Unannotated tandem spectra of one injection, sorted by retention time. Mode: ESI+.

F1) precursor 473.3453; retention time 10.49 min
strong (>30%): 473.3453 471.3287
weak (<5%): 426.8754 452.7755 429.3684 378.1891 133.0838 405.1506 417.1686 401.2512

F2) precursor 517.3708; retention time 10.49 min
strong (>30%): 515.3549 517.3689
medium (5-30%): 515.2450 411.2646 514.5460 212.9825
weak (<5%): 451.0069 457.3039 146.9654 248.1443

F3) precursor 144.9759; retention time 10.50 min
strong (>30%): 121.9657
medium (5-30%): 131.9621
weak (<5%): 117.9794 132.9649 116.9699 123.9637 119.9703 118.9726 103.9564

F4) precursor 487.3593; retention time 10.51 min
strong (>30%): 487.3564
medium (5-30%): 485.3809 485.3449 339.7241 371.2003 161.0829 485.3060 417.2242 444.2422 484.3804

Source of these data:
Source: Homo sapiens
MS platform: maXis impact HD
Study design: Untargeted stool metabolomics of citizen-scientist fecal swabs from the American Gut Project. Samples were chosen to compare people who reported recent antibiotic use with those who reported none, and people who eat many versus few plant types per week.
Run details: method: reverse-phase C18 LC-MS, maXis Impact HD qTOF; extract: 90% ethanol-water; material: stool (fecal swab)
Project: American Gut Phase 1 - Metabolomics
Repository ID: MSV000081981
